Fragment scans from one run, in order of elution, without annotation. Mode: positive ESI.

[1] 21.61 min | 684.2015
475.0031: 9
429.0883: 45
418.9953: 5
415.0370: 4
400.9845: 17
359.0285: 74
355.0699: 71
341.0175: 100
299.0619: 14
295.1024: 3
285.0097: 19
281.0512: 19
266.9989: 8
239.0949: 15
225.0429: 28
223.0639: 7
221.0843: 46
207.0322: 9
167.0556: 4
149.0448: 30
147.0656: 9

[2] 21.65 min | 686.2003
431.0857: 64
430.0896: 19
429.0870: 24
402.9828: 18
361.0261: 74
360.0291: 34
359.0284: 74
357.0678: 72
356.0708: 37
355.0700: 70
343.0152: 100
342.0181: 53
341.0175: 85
285.0101: 24
283.0471: 17
281.0511: 18
239.0951: 24
225.0427: 49
223.0791: 20
222.0852: 20
221.0842: 70
149.0446: 58

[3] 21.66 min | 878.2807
829.1774: 100
828.5169: 17
607.0859: 9
311.1323: 4
237.0675: 26

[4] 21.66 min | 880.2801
311.0970: 6
239.0760: 23
238.0799: 26
237.0793: 100
223.0636: 4
163.0605: 5

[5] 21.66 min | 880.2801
831.1345: 100
830.2236: 11
609.1160: 4
239.1224: 4
238.0575: 4
237.0719: 13

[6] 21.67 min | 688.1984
433.0831: 27
431.0901: 27
363.0241: 32
362.0270: 41
361.0259: 66
360.0310: 26
359.0592: 32
358.0681: 35
357.0676: 69
345.0143: 30
344.0165: 26
343.0153: 100
342.0168: 27
341.0168: 33
283.0492: 20
227.0394: 22
225.0427: 27
223.0800: 35
222.0859: 16
221.0846: 39
151.0417: 19
149.0449: 39

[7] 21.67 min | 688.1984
671.1149: 7
669.6717: 4
654.9445: 3
449.0704: 3
433.0588: 83
431.9728: 58
430.9859: 100
429.9726: 20
429.0511: 18
361.0760: 6
359.0537: 14
358.0049: 8
356.9639: 27
356.0768: 7
355.0518: 9
344.9737: 8
343.9131: 14
343.0173: 18
341.9952: 4
340.9243: 3
296.0732: 4
268.9668: 3

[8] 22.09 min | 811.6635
794.6500: 11
793.6492: 15
753.5018: 11
752.5429: 37
751.6583: 5
628.5480: 8
184.9503: 8
184.0067: 100

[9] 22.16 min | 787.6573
769.6327: 12
185.9505: 4
185.0845: 10
184.0041: 100

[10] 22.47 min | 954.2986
311.0982: 6
239.0760: 18
238.0801: 25
237.0795: 100
223.0639: 5
163.0606: 4

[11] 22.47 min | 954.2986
905.1861: 100
904.4522: 23
903.5824: 5
683.1549: 7
239.0963: 3
238.0651: 5
237.0530: 16

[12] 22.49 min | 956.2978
313.0957: 4
311.0974: 5
240.0765: 7
239.0759: 46
238.0799: 43
237.0794: 100
223.0640: 5
163.0602: 4

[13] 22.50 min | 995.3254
978.6996: 48
977.7514: 60
976.7986: 19
965.6892: 50
958.7072: 33
951.7952: 31
936.4715: 65
934.1708: 80
921.7785: 12
910.6130: 11
881.7685: 100
848.7800: 15
810.6765: 36
781.6400: 17
739.5256: 9
728.7059: 45
710.6085: 28
625.4619: 54
398.0774: 24
353.3643: 46
339.2482: 20
313.1006: 20

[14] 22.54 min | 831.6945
813.5783: 11
772.5870: 3
183.9827: 100

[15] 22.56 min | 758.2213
503.1080: 5
475.0034: 10
429.0887: 19
415.0370: 62
400.9859: 6
359.0288: 56
355.0702: 51
344.9771: 16
341.0178: 76
326.9663: 12
299.0618: 75
285.0098: 14
281.0514: 100
266.9991: 6
239.0953: 17
225.0430: 31
221.0845: 53
207.0325: 9
184.0735: 4
167.0556: 9
149.0449: 64
147.0657: 17

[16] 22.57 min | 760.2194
417.0352: 53
416.0376: 28
415.0370: 38
361.0265: 35
360.0293: 26
359.0288: 46
357.0680: 32
355.0702: 40
343.0157: 42
342.0184: 31
341.0179: 60
301.0592: 40
300.0623: 28
299.0620: 80
283.0487: 52
282.0518: 41
281.0514: 100
225.0432: 36
221.0844: 60
184.0734: 40
149.0449: 96
147.0657: 25

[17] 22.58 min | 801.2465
782.6015: 22
184.9859: 14
184.0225: 100

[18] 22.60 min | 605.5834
588.5252: 94
570.5632: 100
569.7093: 8
346.3418: 73
300.2594: 4
299.2613: 78

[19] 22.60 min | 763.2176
639.5880: 16
638.5843: 75
418.0343: 8
417.0338: 7
361.0262: 9
357.0676: 7
344.0153: 9
343.0153: 11
302.0589: 6
301.0591: 10
300.0621: 8
299.0616: 6
284.0487: 8
283.0483: 14
282.0514: 8
281.0514: 9
221.0847: 7
185.0770: 12
184.0732: 100
151.0415: 8
149.0447: 15
146.9817: 12

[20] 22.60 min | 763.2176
639.4677: 45
638.4924: 100
507.9858: 28
507.0158: 34
505.9876: 36
505.0016: 23
504.0416: 8
433.9668: 8
433.0181: 15
431.9822: 21
431.0065: 20
430.0125: 8
357.9910: 6
357.0025: 6
342.8914: 6
300.9506: 9
284.9404: 12
283.9292: 22
282.9366: 39
281.9530: 25
280.9743: 22
183.9702: 25

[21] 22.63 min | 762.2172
638.5853: 23
419.0320: 13
418.0354: 14
417.0348: 26
361.0263: 26
357.0674: 20
344.0163: 12
343.0145: 34
342.0178: 16
341.0175: 15
301.0589: 27
300.0623: 16
299.0612: 26
283.0482: 39
282.0518: 23
281.0514: 33
225.0428: 14
223.0806: 14
221.0841: 22
184.0732: 100
151.0415: 17
149.0448: 48

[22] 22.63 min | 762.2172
744.9879: 13
638.5383: 66
507.1562: 79
506.0976: 48
505.1555: 65
504.1652: 24
433.1304: 33
432.0426: 30
431.1693: 47
430.0125: 19
429.0549: 12
417.0649: 13
359.1150: 13
357.1324: 16
343.0909: 16
301.0754: 16
285.0659: 14
284.0633: 38
283.0450: 100
282.1010: 52
281.0548: 63
184.0139: 43

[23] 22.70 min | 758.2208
503.1062: 5
475.0027: 7
429.0884: 20
415.0371: 58
400.9861: 7
359.0288: 53
355.0701: 48
344.9769: 15
341.0179: 74
326.9661: 10
299.0618: 69
285.0099: 13
281.0514: 100
266.9986: 7
239.0950: 17
225.0431: 29
221.0844: 50
207.0322: 8
184.0739: 5
167.0555: 9
149.0449: 62
147.0657: 15

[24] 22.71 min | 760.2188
431.0857: 23
417.0353: 60
415.0368: 39
361.0265: 32
360.0288: 25
359.0290: 41
357.0674: 41
355.0702: 35
343.0151: 44
342.0187: 27
341.0178: 55
301.0593: 37
299.0618: 68
283.0478: 45
282.0513: 35
281.0512: 100
239.0948: 26
225.0430: 41
221.0842: 64
184.0732: 57
149.0449: 100
147.0655: 29

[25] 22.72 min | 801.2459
783.7177: 4
782.6365: 18
185.0380: 19
184.0229: 100

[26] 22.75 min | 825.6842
807.5790: 22
766.5129: 19
765.6200: 3
183.9995: 100

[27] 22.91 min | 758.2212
598.5922: 3
475.0049: 4
429.0890: 7
415.0372: 30
359.0289: 30
355.0704: 23
344.9766: 10
341.0180: 36
326.9662: 8
299.0621: 36
285.0099: 9
281.0515: 51
266.9997: 3
239.0951: 9
225.0432: 17
221.0846: 28
207.0324: 4
184.0735: 100
167.0555: 5
149.0450: 35
147.0658: 9

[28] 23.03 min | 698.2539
369.1218: 15
355.0700: 10
313.1136: 3
299.0618: 29
295.1032: 35
281.0513: 41
239.0952: 32
225.0430: 65
221.0845: 100
209.0115: 3
207.0324: 20
167.0555: 7
149.0449: 48
147.0657: 14

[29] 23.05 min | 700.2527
301.0593: 16
300.0612: 10
299.0614: 23
297.0996: 11
296.1038: 9
295.1033: 20
283.0485: 18
282.0514: 14
281.0510: 34
241.0912: 13
239.0950: 32
227.0393: 22
226.0432: 16
225.0428: 73
223.0806: 29
222.0848: 26
221.0843: 100
207.0322: 20
167.0556: 9
151.0414: 12
149.0448: 61
147.0655: 20

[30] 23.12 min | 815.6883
797.5717: 27
185.9906: 9
184.9805: 26
184.0070: 100

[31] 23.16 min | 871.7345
854.5904: 16
853.7578: 40
852.6079: 24
833.5532: 7
826.5061: 14
825.5705: 26
813.6003: 67
812.6797: 59
811.6870: 27
803.3907: 8
787.5488: 24
776.5589: 9
689.3836: 28
688.5064: 100
686.5517: 9
602.5118: 8
597.3221: 7
382.3046: 7
269.2626: 10
268.1150: 22
250.0973: 10
184.9268: 7

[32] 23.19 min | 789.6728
771.6709: 14
770.6447: 13
186.0486: 5
185.0394: 24
184.0353: 100

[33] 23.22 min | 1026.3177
977.1293: 100
976.4344: 16
754.9384: 9
681.0640: 5
236.9771: 15

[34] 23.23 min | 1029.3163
239.0756: 23
238.0797: 33
237.0791: 100
224.0655: 3
223.0635: 6
163.0616: 4

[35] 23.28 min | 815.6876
797.6172: 29
186.0212: 10
185.0008: 35
184.0080: 100

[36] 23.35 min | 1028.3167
311.0966: 4
239.0755: 13
238.0798: 21
237.0794: 100
223.0641: 9
163.0600: 5

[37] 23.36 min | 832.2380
503.1086: 3
489.0558: 4
429.0889: 11
415.0373: 24
400.9848: 7
359.0289: 12
355.0703: 100
341.0181: 17
299.0620: 24
295.1033: 4
285.0100: 8
281.0515: 35
266.9992: 4
239.0953: 11
225.0431: 10
221.0846: 35
207.0326: 3
149.0450: 18
147.0657: 4

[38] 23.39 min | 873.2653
856.3375: 28
855.6047: 89
854.5928: 53
844.3412: 17
843.6572: 20
835.5816: 23
829.7126: 7
826.9302: 11
814.6107: 71
813.5836: 100
812.7777: 17
784.6648: 12
740.5798: 11
728.5516: 13
711.6782: 22
710.5154: 12
693.6348: 17
692.3251: 19
690.5285: 11
689.7213: 17
683.9911: 9
309.2405: 18

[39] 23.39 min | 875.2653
857.6874: 4
856.5229: 10
835.7537: 8
816.5569: 35
815.5483: 33
692.6324: 100
639.2363: 8

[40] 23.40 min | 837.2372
778.5395: 21
777.5787: 100
776.7307: 10
653.5681: 6
358.0362: 6
357.0314: 7
356.0575: 4
355.0525: 3

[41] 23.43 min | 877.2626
694.5413: 25
693.5450: 21
184.0733: 100

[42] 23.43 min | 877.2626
864.1320: 4
859.5387: 9
858.1721: 11
850.7477: 4
837.6513: 4
819.5275: 4
818.3832: 10
817.5068: 9
803.7897: 3
800.5351: 9
714.4139: 3
694.4945: 100
693.4197: 64
692.5057: 14
641.3741: 6
640.5137: 4
615.0367: 4
554.8892: 5
183.9977: 19

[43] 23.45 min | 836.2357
777.5958: 14
776.5934: 43
653.6039: 35
652.6001: 100
417.0335: 6
361.0244: 5
359.0637: 6
358.0672: 8
357.0672: 23
356.0699: 10
355.0698: 12
343.0150: 5
301.0591: 6
300.0619: 5
299.0611: 5
283.0482: 10
281.0511: 8
223.0808: 7
222.0846: 6
221.0842: 11
149.0447: 12
146.9817: 13

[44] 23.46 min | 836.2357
777.5435: 48
776.5407: 100
652.5507: 5
359.0101: 4
358.0686: 7
357.0090: 14
356.0278: 8
355.0016: 6

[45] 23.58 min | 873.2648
860.2849: 9
856.7076: 12
855.6743: 53
854.5840: 70
844.4521: 5
836.8734: 6
827.6839: 6
826.6199: 15
825.4717: 6
814.5215: 64
813.6583: 100
812.8137: 54
811.6381: 6
798.8268: 6
758.7853: 6
748.5479: 11
711.4824: 9
710.5098: 13
690.4333: 15
617.2201: 8
570.5020: 8
309.2125: 10

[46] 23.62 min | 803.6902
785.6569: 24
784.6345: 11
186.0398: 7
185.0194: 23
184.0113: 100

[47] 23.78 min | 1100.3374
1051.2239: 100
1050.5771: 30
829.0853: 10
755.0897: 4
237.0264: 10

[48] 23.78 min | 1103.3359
311.0982: 5
239.0758: 20
238.0799: 35
237.0794: 100
223.0637: 8
207.0685: 5
163.0603: 5

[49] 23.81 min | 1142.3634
1125.9396: 31
1124.8446: 10
1103.9708: 18
1102.9087: 5
1093.6924: 36
1084.5823: 25
1058.6758: 4
1050.9656: 4
1005.6983: 23
969.0074: 8
955.2385: 9
915.3147: 23
898.9804: 15
883.7114: 6
883.0784: 15
824.6668: 12
823.6926: 100
809.9829: 46
794.5322: 4
764.6221: 29
499.1161: 12
423.9953: 10

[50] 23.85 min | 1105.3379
1056.0291: 100
1054.7532: 3
236.9851: 4

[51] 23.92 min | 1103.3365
311.0988: 4
240.0775: 4
239.0758: 22
238.0799: 32
237.0793: 100
223.0636: 7
207.0678: 3
163.0608: 4

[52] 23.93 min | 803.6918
785.6099: 16
784.6410: 7
186.0315: 3
185.0013: 17
183.9756: 100

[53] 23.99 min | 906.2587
475.0033: 6
429.0883: 29
418.9952: 6
415.0365: 21
400.9842: 19
359.0284: 56
355.0697: 100
344.9759: 7
341.0174: 74
326.9654: 5
299.0615: 35
285.0095: 26
281.0509: 50
266.9990: 12
239.0950: 22
225.0427: 35
221.0842: 70
207.0322: 12
184.0731: 10
167.0555: 6
149.0448: 43
147.0654: 11

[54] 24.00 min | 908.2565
431.0867: 24
429.0876: 25
415.0362: 19
361.0257: 32
360.0284: 30
359.0283: 59
357.0672: 53
356.0703: 47
355.0697: 94
343.0154: 43
342.0179: 34
341.0174: 87
299.0613: 42
285.0095: 34
283.0480: 18
282.0513: 19
281.0511: 64
239.0948: 33
225.0427: 50
222.0846: 19
221.0843: 100
149.0448: 72

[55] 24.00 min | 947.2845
930.8051: 27
929.8026: 100
928.7888: 99
925.8004: 24
911.7065: 63
877.9766: 20
871.2495: 29
861.6550: 39
847.5278: 11
827.0070: 14
786.6248: 13
778.3834: 17
754.0019: 36
725.6291: 14
716.7122: 26
708.5519: 29
679.0297: 36
661.5345: 19
575.5232: 25
566.8641: 28
475.2181: 16
415.3553: 22

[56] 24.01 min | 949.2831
939.7391: 77
932.7499: 62
931.8885: 83
931.0938: 100
928.8218: 50
910.4968: 33
900.6754: 31
899.7238: 30
890.3627: 92
888.7468: 34
875.4736: 43
863.8351: 40
849.7477: 41
729.8654: 48
700.1503: 53
645.6208: 47
531.3308: 45
512.4802: 30
485.4235: 32
462.4090: 39
355.2845: 62
341.3992: 99

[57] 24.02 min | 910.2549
361.0258: 57
360.0285: 38
359.0312: 47
358.0688: 40
357.0678: 100
356.0706: 49
355.0702: 70
343.0155: 84
342.0182: 46
341.0176: 66
301.0598: 34
299.0618: 42
287.0073: 29
285.0101: 29
283.0483: 38
282.0515: 30
281.0509: 52
225.0432: 53
223.0811: 46
222.0850: 34
221.0844: 93
149.0448: 87

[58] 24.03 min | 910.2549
505.1155: 8
433.0962: 38
432.1594: 45
431.0883: 100
430.0812: 52
429.0822: 53
361.0589: 6
359.1028: 12
358.1301: 14
357.1029: 49
356.1038: 28
355.0639: 29
344.1074: 10
343.0681: 27
342.1715: 12
341.1187: 21
326.0979: 5
283.1196: 7
281.1177: 7
269.0283: 7
267.0549: 8
223.0740: 5

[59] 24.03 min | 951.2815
934.6165: 27
933.9275: 100
932.4203: 22
914.5113: 31
910.6709: 17
907.8400: 17
900.8834: 14
893.6420: 17
892.3622: 22
891.5061: 87
889.8052: 35
875.0528: 30
866.7358: 34
721.6480: 18
654.3721: 14
632.6838: 13
630.5836: 20
575.3497: 17
549.1870: 32
548.2514: 62
423.2540: 13
415.2711: 18

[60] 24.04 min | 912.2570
362.0237: 74
361.0279: 59
358.0649: 63
357.0670: 100
356.0710: 66
345.0101: 67
343.0151: 85
225.0428: 57
223.0816: 76
221.0850: 99
149.0449: 60
147.0644: 58

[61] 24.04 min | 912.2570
894.8787: 17
893.6165: 16
826.6022: 16
434.9693: 19
433.9648: 34
432.9707: 90
431.9921: 90
431.0030: 100
430.0012: 38
428.9738: 19
360.9521: 12
358.9415: 35
357.9623: 39
356.9819: 61
355.9589: 22
354.9310: 17
344.9203: 18
343.9208: 24
342.9201: 28
341.9123: 13
340.9506: 13
283.0081: 11

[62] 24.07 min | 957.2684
910.6605: 5
632.6331: 5
616.6385: 6
614.6212: 3
602.6177: 3
282.2790: 13
265.2721: 12
264.2687: 100
252.2687: 15

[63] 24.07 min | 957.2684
939.7173: 17
938.6522: 28
911.6141: 11
910.6140: 15
898.7290: 6
897.6176: 9
896.6725: 16
838.6602: 5
837.6107: 9
794.5699: 7
633.6014: 39
632.5364: 92
617.6194: 5
616.5288: 21
615.6374: 34
614.5079: 100
602.5128: 9
575.4503: 10
574.4076: 12
548.4711: 5
265.1491: 12
264.1676: 69

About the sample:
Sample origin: Homo sapiens
Instrument: LTQ Velos ETD
Run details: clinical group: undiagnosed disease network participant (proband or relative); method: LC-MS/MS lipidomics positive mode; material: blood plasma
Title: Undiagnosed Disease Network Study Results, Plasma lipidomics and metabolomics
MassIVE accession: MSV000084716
